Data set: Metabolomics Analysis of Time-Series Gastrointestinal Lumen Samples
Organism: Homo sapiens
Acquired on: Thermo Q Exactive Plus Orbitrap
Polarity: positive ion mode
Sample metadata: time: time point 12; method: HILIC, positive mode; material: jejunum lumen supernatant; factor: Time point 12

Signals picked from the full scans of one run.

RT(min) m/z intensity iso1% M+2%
5.11 214.0805 1.1e6 - -
5.11 498.3438 6.3e5 - -
5.11 228.1228 5.7e5 - -
5.11 494.2950 5.0e5 25 -
5.11 136.0485 3.8e5 - -
5.11 304.1760 3.0e5 - -
5.11 367.1299 2.6e5 - -
5.12 118.0823 1.6e6 - -
5.12 166.1231 1.0e6 - -
5.12 574.3420 5.9e5 - -
5.12 175.1386 5.5e5 - -
5.12 231.1417 4.2e5 - -
5.12 292.0665 3.8e5 - -
5.12 204.1026 3.1e5 - -
5.12 113.7310 2.5e5 - -
5.12 88.1123 1.7e6 - -
5.12 398.2909 2.8e5 - -
5.13 111.0919 3.6e5 - -
5.13 60.0641 3.6e5 - -
5.14 152.0710 1.1e6 - -
5.14 101.0793 5.9e5 - -
5.14 388.3071 4.7e5 - -
5.14 190.0867 3.1e5 - -
5.15 138.0917 3.3e5 - -
5.15 102.1280 2.6e6 8 -
5.15 621.4240 1.5e6 40 -
5.15 60.0447 1.4e6 3 -
5.15 624.4428 9.5e5 33 -
5.15 430.3166 3.3e5 - -
5.16 330.2283 1.3e6 21 -
5.16 214.0341 6.6e5 - -
5.16 166.0868 4.6e5 - -
5.17 74.0966 1.5e6 - -
5.17 384.2754 1.2e6 24 -
5.17 512.2687 9.8e5 - -
5.18 454.3326 1.4e6 30 -
5.18 566.4203 1.1e6 36 -
5.18 128.0821 4.4e5 - -
5.18 530.3467 2.6e5 - -
5.19 203.1394 2.9e5 - -
5.19 228.1966 4.5e5 - -
5.20 506.3483 1.5e6 27 -
5.20 84.0810 1.1e6 4 -
5.20 470.3278 6.7e5 35 -
5.20 400.2704 6.6e5 33 -
5.20 488.3381 5.9e5 31 -
5.20 551.4066 5.8e5 42 -
5.20 151.0969 4.4e5 - -
5.20 431.2995 3.2e5 - -
5.21 523.3753 1.3e6 35 -
5.21 543.3475 9.8e5 31 -
5.21 524.3592 6.8e5 34 -
5.21 520.2714 5.3e5 - -
5.21 105.0701 3.6e5 - -
5.21 564.4050 2.9e5 - -
5.21 306.1709 2.8e5 - -
5.22 146.9807 9.8e5 - -
5.22 214.0305 5.5e5 - -
5.22 480.2786 5.3e5 28 -
5.22 342.2285 3.0e5 - -
5.22 124.5699 2.9e5 - -
5.22 102.0916 2.6e5 - -
5.23 226.1809 4.6e5 - -
5.23 214.1058 4.3e5 - -
5.23 214.0712 3.0e5 - -
5.23 699.2862 1.5e6 47 15
5.23 412.2856 1.3e6 31 -
5.23 493.3648 1.0e6 - -
5.23 444.3118 4.1e5 33 -
5.23 257.1139 2.7e5 - -
5.24 428.3017 6.6e5 20 -
5.24 136.0761 6.3e5 10 -
5.24 481.3284 4.1e5 32 -
5.25 508.3768 2.0e6 30 8
5.25 74.0966 1.4e6 - -
5.25 338.3426 8.0e5 - -
5.25 182.1181 4.3e5 - -
5.25 482.2947 2.9e5 - -
5.25 121.9664 2.7e5 - -
5.25 382.2595 2.5e5 - -
5.26 144.9825 2.2e6 8 -
5.26 92.0371 2.9e5 - -
5.26 233.1504 2.5e5 - -
5.26 165.0914 1.5e6 10 -
5.26 429.3737 8.3e5 40 -
5.26 745.3094 5.2e5 44 -
5.26 605.4061 3.5e5 33 -
5.26 214.1510 3.3e5 - -
5.26 189.1239 3.0e5 - -
5.27 60.0447 1.1e6 - -
5.27 431.3852 2.8e5 - -
5.28 379.1510 3.3e5 - -
5.28 204.1026 3.0e5 - -
5.29 61.0400 4.1e5 - -
5.29 84.0639 3.6e5 - -
5.29 473.3077 2.9e5 - -
5.30 360.2753 7.9e5 17 -
5.30 103.9558 2.8e5 - -
5.30 428.3169 8.3e5 32 -
5.30 531.3111 4.6e5 32 -
